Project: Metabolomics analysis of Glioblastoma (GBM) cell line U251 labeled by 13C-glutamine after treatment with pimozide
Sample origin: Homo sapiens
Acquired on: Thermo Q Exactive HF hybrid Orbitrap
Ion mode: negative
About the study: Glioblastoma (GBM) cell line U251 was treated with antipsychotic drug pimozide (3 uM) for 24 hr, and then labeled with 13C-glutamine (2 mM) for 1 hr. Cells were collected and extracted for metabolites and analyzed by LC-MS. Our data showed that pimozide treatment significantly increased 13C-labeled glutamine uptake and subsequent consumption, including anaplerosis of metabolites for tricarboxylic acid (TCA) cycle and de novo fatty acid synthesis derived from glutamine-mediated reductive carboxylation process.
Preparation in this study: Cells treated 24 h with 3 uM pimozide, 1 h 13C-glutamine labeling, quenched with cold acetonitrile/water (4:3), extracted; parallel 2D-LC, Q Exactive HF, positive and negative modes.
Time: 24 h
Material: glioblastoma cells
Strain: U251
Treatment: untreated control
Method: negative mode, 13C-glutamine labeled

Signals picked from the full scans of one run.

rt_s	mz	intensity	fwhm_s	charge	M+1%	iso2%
436	155.071	1.7e5	3	-	-	-
436	251.989	7.7e5	4	-	-	-
436	147.043	1.9e5	3	-	-	-
436	372.992	1.8e5	2	-	-	-
436	221.054	1.8e5	2	-	-	-
436	195.051	1.6e5	2	-	-	-
436	173.957	1.6e5	2	-	-	-
436	340.073	4.4e5	2	1	20	-
436	395.192	3.7e5	4	-	-	-
436	505.052	3.3e5	3	-	-	-
436	392.980	2.9e5	4	-	-	-
436	380.035	2.7e5	2	-	-	-
436	362.055	2.7e5	2	-	-	-
436	387.964	2.3e5	4	-	-	-
436	568.023	2.2e5	3	-	-	-
436	167.018	2.1e5	2	-	-	-
436	319.094	1.9e5	1	-	-	-
436	224.989	1.9e5	2	-	-	-
436	187.997	1.7e5	1	-	-	-
436	220.054	1.6e5	3	-	-	-
436	118.051	1.5e5	1	-	-	-
436	369.078	1.3e6	3	-	-	-
436	359.044	1.1e6	2	-	-	-
436	257.006	9.8e5	4	-	-	-
436	312.095	5.6e5	4	-	-	-
436	323.107	5.3e5	2	-	-	-
436	240.028	5.0e5	4	-	-	-
436	345.089	4.3e5	2	-	-	-
436	333.155	3.9e5	4	-	-	-
436	367.072	3.6e5	2	-	-	-
436	405.038	3.6e5	4	-	-	-
436	189.039	3.5e5	2	-	-	-
436	538.112	3.0e5	2	-	-	-
436	516.131	2.9e5	1	-	-	-
436	343.083	2.7e5	2	-	-	-
436	358.053	2.3e5	2	-	-	-
436	338.066	2.3e5	1	1	37	-
436	207.049	2.1e5	2	-	-	-
436	103.015	2.0e5	5	-	-	-
436	324.111	2.0e5	1	-	-	-
436	243.036	1.9e5	3	-	-	-
436	204.004	1.8e5	2	-	-	-
436	385.052	1.7e5	2	-	-	-
436	332.033	1.7e5	3	-	-	-
436	129.039	2.5e5	2	-	-	-
436	321.155	2.3e5	4	-	-	-
436	560.095	2.0e5	2	-	-	-
436	448.023	1.9e5	2	-	-	-
436	132.049	1.8e5	1	-	-	-
436	435.059	1.7e5	3	-	-	-
436	99.045	1.7e5	4	-	-	-
436	401.979	1.9e5	4	-	-	-
436	100.934	1.8e5	2	-	-	-
436	430.042	1.7e5	2	-	-	-
437	145.051	1.9e5	3	-	-	-
437	406.996	2.1e5	4	-	-	-
437	333.992	2.0e5	1	-	-	-
437	389.015	2.0e5	3	-	-	-
437	130.087	1.7e5	2	-	-	-
437	87.009	2.1e5	6	-	-	-
437	474.983	1.6e5	3	-	-	-
438	172.041	1.7e5	1	-	-	-
438	317.951	2.4e5	6	-	-	-
438	250.964	1.8e5	5	-	-	-
438	548.940	5.6e5	5	-	-	-
438	413.970	2.0e5	5	-	-	-
439	494.968	7.3e5	5	-	-	-
439	562.956	4.4e5	5	-	-	-
439	428.940	4.1e5	7	-	-	-
439	496.927	3.7e5	6	-	-	-
439	345.982	3.0e5	7	-	-	-
439	400.909	2.9e5	7	-	-	-
439	440.997	2.2e5	5	-	-	-
439	399.954	2.0e5	5	-	-	-
439	277.995	2.2e5	7	-	-	-
439	564.914	2.0e5	5	-	-	-
439	414.924	5.5e5	7	-	-	-
439	452.922	4.3e5	6	-	-	-
439	602.912	1.6e5	4	-	-	-
439	520.909	1.5e5	4	-	-	-
440	534.925	4.3e5	5	-	-	-
440	196.947	2.3e5	14	-	-	-
440	616.929	2.2e5	5	-	-	-
440	630.944	2.0e5	4	-	-	-
440	576.972	1.9e5	5	-	-	-
440	510.943	1.8e5	5	-	-	-
440	442.956	1.7e5	7	-	-	-
440	482.912	3.3e5	6	-	-	-
440	730.089	2.9e5	3	1	36	-
440	550.899	1.6e5	5	-	-	-
440	662.101	6.3e5	4	1	26	7
440	292.965	2.6e5	13	-	-	-
440	508.984	2.4e5	5	-	-	-
440	468.896	1.5e5	5	-	-	-
440	210.962	1.9e5	12	-	-	-
440	130.958	2.4e5	32	-	-	-
441	214.048	1.5e6	3	1	6	-
441	238.993	7.7e5	3	1	4	-
441	328.963	2.4e5	3	-	-	-
441	253.009	1.5e5	2	-	-	-
441	282.035	5.1e5	3	1	6	-
441	350.023	2.0e5	3	-	-	-
441	306.981	3.0e5	3	-	-	-
443	410.031	9.5e5	3	-	-	-
443	424.047	1.7e5	2	-	-	-
443	364.023	3.1e5	2	1	11	-
443	500.000	1.9e5	2	-	-	-
443	302.051	9.8e5	2	1	14	-
443	432.013	5.1e5	2	-	-	-
443	358.017	1.9e5	2	-	-	-
444	229.012	1.9e5	3	-	-	-
445	439.977	1.7e5	4	-	-	-
445	300.049	2.4e5	3	-	-	-
445	296.051	2.5e5	6	-	-	-
445	214.033	4.5e5	3	1	7	-
445	91.050	4.4e5	3	-	-	-
445	236.014	3.0e5	3	1	7	-
445	386.023	2.4e5	5	-	-	-
445	305.961	2.4e5	3	-	-	-
445	204.031	1.4e6	3	-	-	-
445	135.040	1.3e6	3	-	-	-
445	237.973	3.9e5	3	-	-	-
445	218.047	2.8e5	3	-	-	-
445	225.009	2.4e5	3	-	-	-
445	361.987	2.3e5	3	-	-	-
445	203.028	2.1e5	3	-	-	-
445	287.049	2.0e5	3	-	-	-
446	226.013	1.5e6	3	-	-	-
446	289.987	1.2e6	3	1	8	12
446	168.043	1.1e6	5	-	-	-
446	294.000	5.8e5	3	-	-	-
446	304.002	4.3e5	4	1	8	13
446	357.974	3.9e5	4	-	-	-
446	371.990	3.0e5	4	-	-	-
446	154.012	2.9e5	3	-	-	-
446	308.016	2.1e5	3	-	-	-
446	241.987	2.0e5	4	-	-	-
446	88.040	5.9e5	4	1	6	-
446	291.062	2.4e5	2	-	-	-
446	313.045	1.7e5	2	-	-	-
446	115.003	1.7e5	4	-	-	-
446	242.080	2.6e5	5	-	-	-
446	364.039	2.6e5	5	-	-	-
447	229.068	2.0e5	5	-	-	-
448	168.991	1.7e5	3	-	-	-
450	134.047	3.8e5	28	-	-	-
451	457.954	1.5e5	3	-	-	-
451	192.018	1.1e6	3	-	-	-
451	315.971	7.2e5	3	-	-	-
451	383.959	3.4e5	3	1	9	-
451	435.972	3.3e5	3	-	-	-
451	321.980	1.7e5	3	-	-	-
451	367.985	1.2e6	3	-	-	-
451	247.984	8.9e5	3	-	-	-
451	421.064	7.7e5	2	1	10	-
451	278.015	6.6e5	3	1	4	-
451	314.013	4.9e5	3	1	6	-
451	382.000	4.2e5	3	-	-	-
451	120.981	3.9e5	3	-	-	-
451	465.028	3.3e5	2	-	-	-
451	449.988	2.1e5	4	-	-	-
451	389.967	2.0e5	3	-	-	-
451	487.010	1.9e5	2	-	-	-
451	210.950	1.6e5	3	-	-	-
451	281.987	1.5e5	3	-	-	-
451	443.046	6.6e5	2	1	13	-
451	253.992	2.0e5	3	-	-	-
453	229.012	2.1e5	4	-	-	-
454	188.971	1.5e5	23	-	-	-
455	382.550	3.7e5	4	2	31	-
455	393.541	1.7e5	3	-	-	-
456	333.155	1.6e5	17	-	-	-
457	98.972	1.9e5	17	-	-	-
458	259.022	4.4e5	4	1	8	-
458	188.957	5.0e5	3	-	-	-
459	166.975	1.2e6	3	1	4	-
459	174.955	2.2e5	16	-	-	-
459	256.944	1.5e5	3	-	-	-
459	333.059	6.4e5	3	1	11	-
459	696.044	4.4e5	3	1	20	8
459	167.018	3.4e5	5	-	-	-
459	189.039	2.8e5	6	1	5	-
459	187.043	2.1e5	16	-	-	-
459	718.025	1.7e5	3	-	-	-
459	147.012	1.3e6	14	-	-	-
459	214.999	1.9e5	17	-	-	-
459	207.049	1.7e5	5	-	-	-
460	193.017	2.4e5	16	-	-	-
460	644.030	2.1e5	3	-	-	-
460	142.982	1.7e5	10	-	-	-
460	131.046	1.8e5	4	-	-	-
461	322.044	1.6e5	4	-	-	-
461	155.002	4.6e5	24	-	-	-
461	407.192	1.5e5	17	1	23	-
462	173.957	1.8e5	13	-	-	-
462	218.963	5.2e5	13	-	-	-
462	154.947	3.1e5	10	-	-	-
462	322.913	3.5e5	2	-	-	-
462	254.926	1.2e6	2	-	-	-
462	297.106	5.4e5	2	-	-	-
462	169.014	3.1e5	5	-	-	-
462	209.045	2.0e5	7	-	-	-
462	145.050	2.0e5	3	-	-	-
462	338.889	1.7e5	3	-	-	-
462	208.934	1.0e6	1	-	-	-
462	61.988	8.7e5	1	-	-	-
462	131.035	7.8e5	1	-	-	-
462	203.067	6.0e5	1	-	-	-
462	116.928	4.6e5	1	-	-	-
462	210.931	4.4e5	1	-	-	-
462	117.019	4.0e5	1	-	-	-
462	270.900	3.4e5	2	-	-	-
462	226.985	1.7e5	1	-	-	-
462	286.911	1.7e5	0	-	-	-
462	72.993	1.5e5	6	-	-	-
463	134.865	3.9e5	2	-	-	-
463	136.024	3.9e5	1	-	-	-
463	147.030	3.9e5	1	-	-	-
463	121.030	2.2e5	1	-	-	-
463	129.019	2.0e5	1	-	-	-
463	300.931	1.9e5	2	-	-	-
463	115.003	2.8e5	1	-	-	-
463	268.941	2.6e5	2	-	-	-
463	248.918	2.5e5	2	-	-	-
463	114.019	1.8e5	1	-	-	-
463	138.985	1.4e6	1	-	-	-
463	194.030	1.4e6	1	-	-	-
463	246.960	9.7e5	3	-	-	-
463	111.009	6.0e5	1	-	-	-
463	352.903	5.0e5	2	-	-	-
463	94.995	3.1e5	2	-	-	-
463	186.939	2.0e5	2	-	-	-
463	115.022	1.9e5	1	-	-	-
463	374.885	1.9e5	2	-	-	-
463	196.976	2.2e5	1	-	-	-
463	366.918	1.9e5	2	-	-	-
463	368.877	1.8e5	2	-	-	-
463	88.988	1.7e5	1	-	-	-
463	266.905	4.1e5	3	-	-	-
463	238.910	3.0e5	3	-	-	-
463	426.857	2.8e5	1	-	-	-
463	395.083	2.1e5	2	-	-	-
463	180.931	1.2e6	7	-	-	-
463	300.889	6.4e5	6	-	-	-
463	404.874	6.1e5	2	-	-	-
463	298.931	5.9e5	6	-	-	-
463	264.951	5.0e5	1	-	-	-
463	306.897	3.5e5	2	-	-	-
463	146.946	2.0e5	2	-	-	-
463	420.848	1.9e5	2	-	-	-
463	286.945	1.7e5	1	-	-	-
463	262.934	1.7e5	3	-	-	-
463	214.934	1.6e5	2	-	-	-
463	358.869	3.2e5	2	-	-	-
463	478.827	2.7e5	2	-	-	-
464	576.805	3.9e5	2	-	-	-
464	456.846	1.2e6	5	-	-	-
464	373.101	9.3e5	3	-	-	-
464	472.819	3.3e5	5	-	-	-
464	674.782	1.9e5	1	-	-	-
464	554.823	8.7e5	4	-	-	-
464	352.861	8.0e5	5	-	-	-
464	165.960	2.5e5	7	-	-	-
464	641.808	1.6e5	1	-	-	-
464	430.856	1.5e5	2	-	-	-
464	387.009	2.0e5	2	-	-	-
464	454.839	2.0e5	2	-	-	-
464	156.991	1.6e5	2	-	-	-
465	630.818	1.2e6	3	-	-	-
465	236.902	9.1e5	4	-	-	-
465	450.837	7.4e5	4	-	-	-
465	247.057	6.8e5	3	-	-	-
465	296.894	6.0e5	4	-	-	-
465	652.801	5.1e5	3	-	-	-
465	526.832	4.6e5	3	-	-	-
465	356.861	4.4e5	3	-	-	-
465	289.033	3.8e5	4	-	-	-
465	318.876	3.2e5	2	-	-	-
465	679.808	2.4e5	1	-	-	-
465	750.778	2.2e5	1	-	-	-
465	256.909	2.2e5	1	-	-	-
465	619.828	2.1e5	2	-	-	-
465	548.813	5.6e5	3	-	-	-
465	414.885	4.8e5	3	-	-	-
465	728.795	3.8e5	2	-	-	-
465	646.791	2.4e5	1	-	-	-
465	581.829	2.1e5	2	-	-	-
465	427.024	2.1e5	2	-	-	-
465	189.052	9.6e5	3	-	-	-
465	316.909	5.2e5	4	-	-	-
465	608.836	4.2e5	2	-	-	-
465	394.846	3.1e5	3	-	-	-
465	255.913	2.7e5	2	-	-	-
465	570.796	2.5e5	3	-	-	-
465	534.804	1.9e5	1	-	-	-
465	334.879	1.6e6	3	-	-	-
465	175.946	3.3e5	5	-	-	-
465	276.895	4.0e5	4	-	-	-
465	512.822	3.2e5	2	-	-	-
465	426.021	1.6e6	4	-	-	-
465	428.856	1.4e6	3	-	-	-
465	414.846	6.5e5	2	-	-	-
465	306.944	4.1e5	4	-	-	-
465	369.977	3.9e5	4	-	-	-
465	294.907	1.7e5	3	-	-	-
466	132.946	4.1e5	6	-	-	-
466	523.998	2.7e5	3	-	-	-
466	134.943	1.8e5	1	-	-	-
466	422.087	4.4e5	3	-	-	-
466	226.977	4.4e5	5	-	-	-
466	214.892	2.7e5	5	-	-	-
466	567.053	2.8e5	2	-	-	-
466	272.923	1.7e5	3	-	-	-
466	271.999	6.7e5	6	-	-	-
466	613.140	5.1e5	3	-	-	-
466	356.999	2.5e5	3	-	-	-
466	568.056	2.3e5	1	-	-	-
466	685.007	2.2e5	2	-	-	-
466	234.901	2.0e5	4	-	-	-
466	234.913	3.8e5	6	-	-	-
467	252.924	7.6e5	6	-	-	-
467	566.050	7.9e5	3	-	-	-
467	259.022	4.1e5	3	-	-	-
467	587.029	4.4e5	3	-	-	-
467	282.962	8.7e5	3	-	-	-
467	286.945	2.0e5	3	-	-	-
467	402.995	7.5e5	3	-	-	-
467	178.884	1.8e5	1	-	-	-
468	196.895	1.1e6	4	-	-	-
468	306.897	2.3e5	3	-	-	-
468	322.044	2.0e5	3	-	-	-
468	352.903	3.3e5	4	-	-	-
468	154.928	2.8e5	5	-	-	-
468	88.988	1.7e5	1	-	-	-
469	111.009	6.3e5	2	-	-	-
469	114.019	2.1e5	2	-	-	-
469	115.022	1.9e5	2	-	-	-
469	261.072	3.8e5	3	-	-	-
469	121.029	2.7e5	2	-	-	-
469	129.019	2.5e5	2	-	-	-
469	165.019	7.3e5	2	1	11	-
469	136.024	3.8e5	1	-	-	-
469	115.004	3.0e5	2	-	-	-
469	116.928	4.6e5	3	-	-	-
469	147.030	4.5e5	1	-	-	-
469	254.926	7.1e5	6	-	-	-
469	132.868	5.6e5	3	-	-	-
469	134.865	5.6e5	3	-	-	-
469	319.043	3.4e5	4	-	-	-
469	226.986	2.8e5	2	-	-	-
469	270.900	2.4e5	5	-	-	-
469	210.931	6.6e5	1	-	-	-
469	117.019	4.2e5	2	-	-	-
469	209.934	1.6e5	1	-	-	-
470	131.035	4.5e5	1	-	-	-
470	286.911	3.2e5	1	-	-	-
470	130.958	2.3e5	26	-	-	-
470	268.941	1.7e5	5	-	-	-
470	322.913	1.8e5	6	-	-	-
470	114.990	2.1e5	33	-	-	-
470	342.087	2.1e5	5	1	9	-
470	128.005	3.3e5	36	-	-	-
471	154.947	3.2e5	52	-	-	-
471	86.008	1.8e5	61	-	-	-
471	304.944	1.5e5	5	-	-	-
472	274.955	2.1e5	5	-	-	-
472	69.009	1.8e5	224	-	-	-
472	180.973	7.6e5	23	1	5	-
472	194.989	6.8e5	26	-	-	-
472	209.004	2.4e5	30	-	-	-
472	206.967	8.5e5	5	1	4	-
472	276.991	2.2e5	22	-	-	-
473	243.042	5.4e5	3	-	-	-
473	262.976	4.6e5	19	-	-	-
473	173.957	1.9e5	41	-	-	-
473	330.963	1.7e5	15	-	-	-
474	218.963	5.2e5	52	-	-	-
474	349.053	1.5e5	4	1	11	-
474	248.960	4.0e5	18	-	-	-
476	425.080	2.6e5	3	1	19	12
477	191.067	1.7e5	5	-	-	-
477	102.957	2.6e5	38	-	-	-
480	611.145	1.2e6	3	1	26	15
480	616.162	5.5e5	3	1	22	12
480	633.127	2.9e5	4	1	27	16
480	226.985	3.1e5	4	-	-	-
480	364.986	3.0e5	4	1	10	-
480	312.973	2.2e5	4	-	-	-
485	164.948	5.2e5	4	-	-	-
485	186.929	3.4e5	4	-	-	-
489	601.008	2.3e5	3	1	17	-
489	300.000	4.2e5	3	2	19	-
489	579.026	1.2e6	3	1	19	-
492	442.016	2.3e5	5	-	-	-
493	402.011	2.1e5	5	-	-	-
495	308.978	4.0e5	4	-	-	-
498	132.868	4.5e5	30	-	-	-
499	134.865	4.4e5	30	-	-	-
499	136.863	1.6e5	30	-	-	-
505	360.970	3.9e5	7	1	9	-
